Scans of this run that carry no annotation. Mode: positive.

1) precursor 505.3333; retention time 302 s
- {131.001, 6}
- {135.003, 9}
- {145.108, 6}
- {164.943, 10}
- {186.922, 8}
- {200.031, 9}
- {207.007, 11}
- {208.891, 10}
- {211.080, 15}
- {228.965, 11}
- {242.927, 6}
- {257.015, 11}
- {258.867, 10}
- {268.922, 12}
- {269.930, 7}
- {276.948, 6}
- {282.895, 8}
- {290.918, 7}
- {304.909, 9}
- {304.985, 9}
- {306.953, 9}
- {307.086, 6}
- {325.209, 8}
- {326.961, 11}
- {330.912, 8}
- {331.223, 6}
- {349.923, 8}
- {373.258, 7}
- {374.826, 13}
- {386.957, 9}
- {399.063, 9}
- {440.908, 6}
- {484.970, 8}
- {491.678, 7}
- {503.339, 7}
- {505.333, 100}

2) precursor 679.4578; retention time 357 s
- {139.110, 13}
- {160.054, 8}
- {180.891, 11}
- {184.068, 8}
- {228.015, 10}
- {260.131, 9}
- {273.992, 8}
- {312.160, 10}
- {335.268, 12}
- {339.006, 8}
- {346.991, 8}
- {389.126, 9}
- {403.083, 7}
- {404.897, 9}
- {405.097, 9}
- {413.255, 8}
- {427.059, 9}
- {433.202, 8}
- {437.071, 12}
- {449.859, 9}
- {464.377, 9}
- {475.031, 8}
- {494.201, 14}
- {494.878, 11}
- {504.087, 7}
- {505.150, 9}
- {508.851, 12}
- {528.462, 13}
- {540.604, 8}
- {548.997, 8}
- {563.054, 8}
- {564.999, 13}
- {575.047, 9}
- {615.100, 8}
- {630.702, 8}
- {679.456, 100}

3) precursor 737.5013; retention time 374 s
- {144.969, 8}
- {151.009, 15}
- {184.068, 8}
- {197.979, 8}
- {216.135, 12}
- {226.999, 9}
- {234.993, 8}
- {245.851, 11}
- {331.813, 13}
- {337.211, 8}
- {364.818, 9}
- {404.717, 10}
- {408.091, 9}
- {408.883, 8}
- {442.311, 9}
- {468.095, 8}
- {509.359, 11}
- {551.199, 7}
- {563.036, 10}
- {586.997, 9}
- {593.004, 11}
- {600.989, 9}
- {610.932, 9}
- {619.026, 8}
- {620.115, 7}
- {622.265, 8}
- {641.286, 8}
- {645.178, 12}
- {657.032, 7}
- {673.980, 8}
- {674.284, 8}
- {677.023, 10}
- {679.047, 9}
- {694.974, 7}
- {699.283, 10}
- {737.501, 100}

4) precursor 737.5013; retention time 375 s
- {115.042, 12}
- {135.123, 10}
- {175.142, 11}
- {184.074, 16}
- {273.154, 8}
- {278.980, 7}
- {282.106, 7}
- {284.884, 8}
- {350.261, 8}
- {354.272, 6}
- {386.930, 7}
- {427.052, 8}
- {441.187, 7}
- {470.015, 7}
- {473.015, 7}
- {477.279, 7}
- {486.709, 8}
- {503.365, 11}
- {526.992, 10}
- {540.138, 8}
- {541.386, 10}
- {597.082, 8}
- {604.992, 7}
- {614.056, 10}
- {621.001, 6}
- {621.110, 10}
- {648.986, 8}
- {661.033, 8}
- {672.000, 7}
- {681.131, 7}
- {685.246, 10}
- {699.305, 6}
- {724.063, 7}
- {729.589, 9}
- {732.545, 8}
- {737.503, 100}

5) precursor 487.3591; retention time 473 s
- {112.995, 10}
- {121.076, 8}
- {128.152, 8}
- {180.229, 10}
- {181.887, 11}
- {211.886, 4}
- {213.164, 9}
- {223.960, 9}
- {256.260, 6}
- {269.065, 6}
- {294.080, 11}
- {321.234, 8}
- {371.297, 8}
- {377.764, 10}
- {381.156, 6}
- {418.843, 10}
- {419.180, 7}
- {427.199, 7}
- {427.976, 8}
- {430.996, 5}
- {452.232, 9}
- {468.241, 8}
- {487.357, 100}

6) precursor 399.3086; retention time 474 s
- {80.111, 8}
- {95.088, 17}
- {123.110, 11}
- {147.116, 14}
- {164.926, 15}
- {171.012, 11}
- {217.945, 9}
- {233.153, 7}
- {260.215, 13}
- {265.086, 7}
- {283.159, 10}
- {287.200, 6}
- {296.296, 12}
- {297.296, 11}
- {312.185, 11}
- {313.219, 10}
- {315.079, 13}
- {321.209, 8}
- {340.204, 9}
- {343.216, 9}
- {345.198, 7}
- {359.073, 8}
- {359.171, 15}
- {375.808, 14}
- {380.861, 6}
- {399.305, 100}

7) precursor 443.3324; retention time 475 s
- {142.944, 5}
- {164.918, 10}
- {182.956, 7}
- {184.891, 6}
- {222.861, 5}
- {225.916, 5}
- {242.172, 10}
- {312.298, 9}
- {318.319, 4}
- {327.241, 7}
- {329.109, 11}
- {335.986, 9}
- {354.223, 6}
- {372.129, 9}
- {379.176, 8}
- {385.199, 12}
- {400.979, 6}
- {407.156, 5}
- {428.141, 7}
- {437.059, 7}
- {440.236, 6}
- {440.694, 5}
- {443.331, 100}

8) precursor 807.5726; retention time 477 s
- {98.988, 9}
- {125.001, 10}
- {158.910, 10}
- {165.932, 16}
- {171.129, 14}
- {184.074, 100}
- {185.070, 14}
- {222.924, 12}
- {252.924, 9}
- {312.938, 9}
- {321.224, 16}
- {337.168, 8}
- {337.208, 9}
- {339.281, 10}
- {340.821, 10}
- {341.048, 10}
- {378.789, 12}
- {382.271, 12}
- {409.116, 15}
- {421.182, 9}
- {438.053, 16}
- {449.051, 11}
- {453.324, 12}
- {470.282, 11}
- {488.540, 11}
- {539.233, 9}
- {559.241, 9}
- {576.966, 10}
- {577.138, 9}
- {630.664, 9}
- {663.033, 16}
- {683.374, 10}
- {713.963, 10}
- {773.214, 10}
- {793.449, 10}
- {807.582, 13}

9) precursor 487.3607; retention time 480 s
- {134.998, 11}
- {140.999, 11}
- {164.927, 10}
- {189.083, 6}
- {204.058, 11}
- {211.031, 12}
- {211.129, 7}
- {239.174, 10}
- {253.218, 8}
- {257.040, 9}
- {257.149, 9}
- {339.105, 9}
- {368.213, 8}
- {386.237, 5}
- {387.160, 6}
- {427.286, 15}
- {428.269, 10}
- {441.283, 8}
- {484.676, 5}
- {487.359, 100}

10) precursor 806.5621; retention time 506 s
- {47.040, 8}
- {103.952, 6}
- {169.190, 7}
- {184.074, 100}
- {184.886, 9}
- {185.071, 22}
- {186.083, 8}
- {186.960, 9}
- {215.169, 9}
- {258.819, 7}
- {268.893, 9}
- {275.118, 7}
- {319.143, 6}
- {345.231, 6}
- {371.259, 8}
- {408.228, 7}
- {425.808, 7}
- {426.177, 6}
- {452.177, 6}
- {453.341, 8}
- {476.970, 9}
- {487.091, 8}
- {494.825, 6}
- {508.072, 6}
- {533.221, 6}
- {542.686, 7}
- {549.077, 8}
- {605.025, 6}
- {627.528, 6}
- {706.921, 7}
- {721.391, 6}
- {745.470, 8}
- {746.480, 9}
- {785.400, 8}
- {804.585, 10}
- {806.554, 29}

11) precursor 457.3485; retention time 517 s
- {122.971, 7}
- {151.051, 9}
- {176.035, 9}
- {184.892, 11}
- {223.848, 8}
- {256.171, 8}
- {286.982, 10}
- {293.160, 5}
- {295.045, 5}
- {302.975, 8}
- {313.272, 8}
- {328.785, 10}
- {343.223, 8}
- {393.921, 6}
- {403.802, 6}
- {436.827, 8}
- {457.346, 100}

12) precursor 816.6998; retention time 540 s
- {131.034, 13}
- {142.942, 8}
- {154.970, 13}
- {166.057, 11}
- {184.073, 100}
- {185.062, 13}
- {185.102, 7}
- {186.120, 12}
- {189.042, 12}
- {195.002, 8}
- {209.914, 9}
- {328.781, 8}
- {377.296, 8}
- {389.318, 7}
- {410.214, 6}
- {435.261, 8}
- {438.897, 7}
- {479.021, 10}
- {501.230, 8}
- {578.603, 8}
- {629.545, 7}
- {631.492, 6}
- {631.561, 9}
- {633.586, 9}
- {634.572, 10}
- {645.627, 10}
- {655.132, 6}
- {656.022, 15}
- {674.129, 7}
- {697.502, 7}
- {757.655, 7}
- {771.826, 10}
- {795.044, 9}
- {813.679, 8}
- {814.550, 8}
- {814.669, 8}

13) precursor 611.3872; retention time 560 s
- {99.083, 13}
- {113.135, 16}
- {117.091, 12}
- {137.048, 14}
- {145.086, 10}
- {177.112, 11}
- {190.902, 10}
- {200.133, 19}
- {203.144, 14}
- {222.150, 13}
- {270.980, 12}
- {277.060, 14}
- {313.314, 12}
- {319.193, 15}
- {326.116, 14}
- {326.299, 11}
- {327.154, 12}
- {330.236, 17}
- {332.175, 12}
- {333.241, 14}
- {342.194, 10}
- {343.818, 16}
- {365.247, 14}
- {410.746, 11}
- {425.320, 13}
- {431.293, 12}
- {458.266, 11}
- {464.275, 11}
- {480.776, 11}
- {515.307, 13}
- {525.779, 11}
- {609.193, 10}
- {609.375, 13}
- {609.439, 11}
- {611.384, 100}

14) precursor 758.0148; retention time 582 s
- {71.964, 6}
- {99.079, 9}
- {115.082, 9}
- {133.084, 7}
- {133.141, 6}
- {135.112, 7}
- {137.129, 7}
- {146.979, 9}
- {175.133, 7}
- {184.074, 100}
- {185.078, 9}
- {185.129, 6}
- {186.077, 6}
- {190.902, 6}
- {196.942, 6}
- {215.151, 7}
- {226.954, 7}
- {233.174, 6}
- {242.295, 7}
- {244.102, 7}
- {362.275, 6}
- {393.297, 6}
- {402.784, 7}
- {415.238, 7}
- {421.214, 9}
- {498.333, 6}
- {511.141, 6}
- {519.258, 6}
- {525.236, 7}
- {573.482, 12}
- {620.337, 7}
- {680.404, 9}
- {697.480, 14}
- {714.918, 8}
- {747.577, 6}
- {754.550, 6}

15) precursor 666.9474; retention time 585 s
- {87.044, 100}
- {88.045, 34}
- {99.077, 31}
- {117.091, 33}
- {123.978, 34}
- {159.133, 33}
- {171.098, 33}
- {173.114, 34}
- {175.131, 30}
- {185.148, 30}
- {200.117, 61}
- {203.131, 61}
- {233.171, 45}
- {234.174, 32}
- {235.151, 34}
- {243.150, 42}
- {253.287, 36}
- {258.068, 35}
- {261.169, 73}
- {273.196, 31}
- {315.196, 32}
- {319.233, 43}
- {332.838, 36}
- {383.257, 41}
- {417.247, 35}
- {552.338, 36}
- {552.409, 33}
- {607.390, 32}
- {608.388, 43}
- {609.393, 33}
- {647.315, 32}
- {649.407, 47}
- {663.451, 40}
- {664.438, 42}
- {664.474, 38}
- {665.443, 44}

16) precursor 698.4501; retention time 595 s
- {87.044, 28}
- {108.082, 15}
- {168.033, 11}
- {173.009, 13}
- {185.045, 11}
- {200.123, 30}
- {203.124, 33}
- {204.130, 13}
- {221.146, 20}
- {229.142, 16}
- {235.158, 12}
- {247.118, 13}
- {258.163, 13}
- {261.171, 12}
- {263.164, 11}
- {271.267, 12}
- {274.090, 11}
- {279.169, 16}
- {291.223, 11}
- {313.275, 13}
- {320.213, 11}
- {322.215, 10}
- {339.328, 11}
- {376.733, 11}
- {430.332, 11}
- {451.324, 15}
- {476.167, 12}
- {531.354, 20}
- {548.891, 11}
- {603.452, 11}
- {632.406, 13}
- {634.628, 10}
- {647.396, 14}
- {669.425, 10}
- {695.968, 13}
- {698.449, 100}

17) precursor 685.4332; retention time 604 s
- {70.091, 20}
- {89.055, 14}
- {99.083, 14}
- {137.129, 11}
- {161.954, 11}
- {162.906, 15}
- {176.132, 11}
- {184.073, 11}
- {190.046, 13}
- {191.023, 13}
- {204.134, 16}
- {213.112, 17}
- {251.125, 13}
- {255.024, 13}
- {258.867, 13}
- {259.091, 12}
- {291.132, 16}
- {302.854, 10}
- {371.159, 12}
- {428.347, 11}
- {440.231, 13}
- {484.729, 10}
- {497.276, 16}
- {504.704, 10}
- {530.269, 12}
- {588.862, 12}
- {603.877, 10}
- {609.388, 11}
- {645.006, 11}
- {647.325, 13}
- {678.052, 13}
- {679.442, 10}
- {683.430, 11}
- {683.484, 12}
- {683.929, 12}
- {685.436, 100}

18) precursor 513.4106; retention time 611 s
- {164.922, 7}
- {183.115, 7}
- {184.886, 8}
- {186.881, 8}
- {190.905, 9}
- {232.974, 8}
- {234.171, 9}
- {238.845, 8}
- {240.273, 6}
- {241.140, 6}
- {252.870, 6}
- {256.936, 8}
- {284.814, 6}
- {299.154, 6}
- {300.806, 5}
- {300.968, 7}
- {301.075, 11}
- {336.803, 10}
- {343.129, 7}
- {345.002, 6}
- {347.032, 6}
- {347.129, 5}
- {363.783, 11}
- {377.282, 6}
- {378.406, 6}
- {381.793, 8}
- {408.843, 5}
- {444.844, 6}
- {447.347, 6}
- {447.410, 5}
- {452.960, 9}
- {453.781, 5}
- {505.330, 8}
- {511.394, 6}
- {511.434, 5}
- {513.411, 100}

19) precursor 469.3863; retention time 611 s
- {132.822, 9}
- {147.117, 13}
- {152.103, 14}
- {155.060, 9}
- {184.171, 14}
- {185.882, 8}
- {193.043, 5}
- {212.040, 10}
- {229.998, 9}
- {239.147, 9}
- {240.020, 7}
- {241.977, 7}
- {269.036, 11}
- {270.280, 9}
- {280.176, 7}
- {281.056, 8}
- {282.978, 8}
- {284.804, 9}
- {318.788, 10}
- {324.976, 6}
- {325.811, 10}
- {329.164, 11}
- {370.280, 9}
- {383.446, 6}
- {388.331, 11}
- {390.253, 9}
- {407.076, 5}
- {407.245, 8}
- {427.262, 12}
- {432.397, 11}
- {466.544, 8}
- {467.179, 5}
- {467.377, 10}
- {467.407, 11}
- {467.549, 7}
- {469.387, 100}

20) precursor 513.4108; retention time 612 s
- {148.083, 10}
- {151.002, 11}
- {182.035, 8}
- {182.083, 8}
- {184.883, 11}
- {190.902, 9}
- {203.074, 9}
- {227.977, 13}
- {229.188, 17}
- {231.000, 11}
- {240.224, 9}
- {242.846, 13}
- {256.265, 7}
- {267.103, 9}
- {270.241, 8}
- {284.814, 7}
- {297.982, 11}
- {308.879, 7}
- {311.304, 9}
- {319.811, 10}
- {346.999, 9}
- {347.062, 9}
- {354.107, 12}
- {363.778, 11}
- {365.243, 13}
- {379.803, 8}
- {381.793, 7}
- {411.282, 8}
- {469.312, 7}
- {469.347, 7}
- {470.291, 11}
- {479.248, 10}
- {493.654, 9}
- {502.460, 9}
- {511.392, 7}
- {513.411, 100}

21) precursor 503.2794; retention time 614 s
- {80.942, 14}
- {87.043, 24}
- {118.121, 13}
- {124.089, 15}
- {135.001, 10}
- {148.039, 7}
- {158.957, 8}
- {184.889, 10}
- {199.088, 14}
- {209.184, 11}
- {223.024, 5}
- {249.216, 12}
- {252.873, 8}
- {265.108, 10}
- {270.963, 13}
- {288.131, 10}
- {289.083, 7}
- {314.991, 14}
- {319.047, 10}
- {321.858, 13}
- {347.158, 9}
- {394.039, 8}
- {399.225, 9}
- {400.227, 11}
- {433.149, 10}
- {457.286, 17}
- {458.268, 12}
- {501.327, 10}
- {501.365, 9}
- {501.422, 10}
- {503.283, 100}

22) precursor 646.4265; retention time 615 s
- {75.876, 13}
- {82.940, 16}
- {99.079, 12}
- {117.091, 18}
- {140.900, 11}
- {157.122, 14}
- {159.136, 14}
- {177.115, 37}
- {188.079, 17}
- {198.861, 15}
- {200.121, 19}
- {203.130, 17}
- {252.260, 14}
- {271.153, 12}
- {275.927, 13}
- {282.958, 12}
- {294.946, 12}
- {308.823, 11}
- {311.926, 12}
- {351.755, 15}
- {380.253, 12}
- {384.213, 15}
- {431.063, 11}
- {435.917, 12}
- {438.265, 12}
- {481.191, 15}
- {481.243, 11}
- {487.332, 19}
- {583.194, 14}
- {627.478, 11}
- {630.599, 16}
- {634.493, 14}
- {643.479, 16}
- {643.518, 14}
- {643.957, 13}
- {646.429, 100}

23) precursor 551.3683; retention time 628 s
- {82.942, 66}
- {107.960, 56}
- {135.011, 49}
- {153.122, 59}
- {167.933, 71}
- {176.066, 51}
- {184.883, 51}
- {188.223, 48}
- {197.115, 50}
- {200.121, 74}
- {210.114, 64}
- {211.152, 47}
- {226.954, 46}
- {266.149, 53}
- {268.131, 57}
- {276.945, 52}
- {282.293, 55}
- {292.997, 52}
- {299.315, 55}
- {307.190, 48}
- {319.221, 49}
- {322.240, 65}
- {327.205, 51}
- {338.348, 47}
- {351.162, 51}
- {355.216, 63}
- {383.134, 57}
- {386.175, 50}
- {422.304, 59}
- {459.379, 66}
- {487.890, 51}
- {489.336, 47}
- {505.240, 66}
- {519.372, 55}
- {538.679, 54}
- {551.367, 100}

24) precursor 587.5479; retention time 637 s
- {124.084, 10}
- {126.074, 6}
- {127.089, 7}
- {153.093, 10}
- {175.018, 10}
- {181.962, 6}
- {184.884, 9}
- {190.875, 8}
- {208.960, 8}
- {209.080, 6}
- {216.916, 7}
- {280.815, 9}
- {281.325, 7}
- {302.982, 8}
- {304.142, 7}
- {310.313, 9}
- {321.138, 7}
- {329.156, 7}
- {337.957, 6}
- {339.977, 6}
- {368.984, 6}
- {379.013, 8}
- {383.150, 10}
- {395.852, 6}
- {408.083, 6}
- {418.331, 8}
- {465.243, 11}
- {542.464, 8}
- {543.367, 6}
- {545.014, 6}
- {553.848, 7}
- {583.424, 10}
- {585.430, 6}
- {585.466, 14}
- {585.515, 8}
- {587.543, 100}

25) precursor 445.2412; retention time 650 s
- {110.034, 19}
- {171.122, 10}
- {179.067, 14}
- {184.883, 12}
- {207.087, 14}
- {246.900, 13}
- {250.131, 11}
- {262.094, 14}
- {278.008, 9}
- {281.005, 15}
- {313.187, 21}
- {317.207, 15}
- {339.336, 11}
- {341.192, 12}
- {342.205, 10}
- {346.829, 8}
- {353.223, 10}
- {380.009, 10}
- {385.164, 16}
- {386.203, 11}
- {390.319, 12}
- {399.239, 42}
- {400.243, 25}
- {400.271, 12}
- {401.353, 19}
- {414.761, 9}
- {422.999, 13}
- {443.169, 10}
- {443.298, 7}
- {443.334, 5}
- {443.387, 13}
- {445.238, 100}

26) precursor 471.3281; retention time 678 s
- {118.074, 10}
- {162.053, 8}
- {184.884, 8}
- {193.123, 11}
- {216.925, 6}
- {237.009, 5}
- {238.008, 10}
- {241.050, 8}
- {241.921, 5}
- {241.977, 9}
- {242.868, 11}
- {256.894, 5}
- {263.083, 8}
- {287.160, 8}
- {287.184, 5}
- {302.809, 7}
- {315.888, 6}
- {323.112, 7}
- {345.250, 9}
- {360.314, 7}
- {411.133, 5}
- {428.261, 11}
- {439.857, 11}
- {439.903, 12}
- {453.790, 8}
- {469.240, 8}
- {469.382, 19}
- {469.761, 5}
- {471.330, 100}

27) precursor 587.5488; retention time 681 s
- {80.948, 11}
- {95.098, 9}
- {99.081, 8}
- {123.044, 8}
- {132.988, 9}
- {135.010, 11}
- {136.121, 10}
- {146.987, 9}
- {158.959, 9}
- {160.035, 7}
- {175.034, 9}
- {214.086, 9}
- {216.919, 11}
- {219.068, 8}
- {224.000, 7}
- {254.983, 9}
- {266.126, 10}
- {281.910, 10}
- {284.817, 9}
- {303.824, 8}
- {328.901, 8}
- {353.117, 8}
- {353.151, 8}
- {361.221, 8}
- {365.267, 8}
- {391.220, 9}
- {404.054, 10}
- {415.239, 7}
- {421.888, 8}
- {429.422, 9}
- {516.261, 10}
- {531.177, 9}
- {545.015, 9}
- {547.858, 7}
- {553.152, 9}
- {587.546, 100}

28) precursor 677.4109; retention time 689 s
- {131.028, 13}
- {155.977, 13}
- {158.958, 11}
- {162.012, 14}
- {174.950, 17}
- {177.012, 12}
- {188.903, 12}
- {216.921, 11}
- {261.127, 14}
- {266.996, 13}
- {274.891, 11}
- {278.190, 14}
- {282.818, 12}
- {284.968, 11}
- {301.897, 16}
- {307.902, 13}
- {337.110, 11}
- {337.179, 13}
- {339.197, 14}
- {357.141, 11}
- {381.087, 12}
- {430.007, 14}
- {446.876, 11}
- {501.735, 11}
- {502.327, 17}
- {507.450, 13}
- {552.357, 13}
- {584.751, 10}
- {611.341, 12}
- {615.565, 11}
- {619.378, 11}
- {631.393, 12}
- {631.433, 14}
- {658.032, 13}
- {675.453, 12}
- {677.414, 100}

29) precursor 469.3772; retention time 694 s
- {90.973, 29}
- {96.921, 45}
- {103.982, 31}
- {134.092, 44}
- {176.082, 38}
- {184.894, 49}
- {189.053, 51}
- {204.913, 24}
- {206.901, 48}
- {221.016, 36}
- {223.093, 34}
- {231.242, 51}
- {254.243, 61}
- {279.003, 28}
- {284.817, 24}
- {287.176, 100}
- {288.181, 26}
- {337.967, 36}
- {340.079, 39}
- {344.131, 45}
- {363.157, 23}
- {371.163, 46}
- {406.194, 36}
- {426.284, 34}
- {466.410, 27}
- {466.517, 26}
- {466.551, 29}
- {466.659, 35}
- {467.368, 38}
- {469.375, 50}

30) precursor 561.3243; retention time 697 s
- {80.948, 17}
- {88.043, 11}
- {107.968, 9}
- {133.084, 13}
- {143.079, 10}
- {151.012, 12}
- {163.036, 10}
- {170.960, 8}
- {176.058, 9}
- {183.063, 9}
- {184.891, 12}
- {187.961, 11}
- {206.898, 8}
- {221.010, 8}
- {226.951, 10}
- {226.984, 8}
- {230.991, 10}
- {264.846, 9}
- {270.989, 12}
- {291.189, 8}
- {324.983, 8}
- {373.236, 8}
- {430.299, 9}
- {457.272, 8}
- {469.304, 8}
- {497.380, 9}
- {500.946, 10}
- {515.306, 9}
- {515.469, 12}
- {530.718, 13}
- {555.519, 9}
- {558.390, 11}
- {559.380, 100}
- {559.512, 58}
- {559.566, 11}
- {561.323, 65}

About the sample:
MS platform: maXis
Run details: method: extraction methanol-water (1:1); C18 positive ESI; run type: blank
Study: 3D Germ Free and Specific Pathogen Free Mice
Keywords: mouse
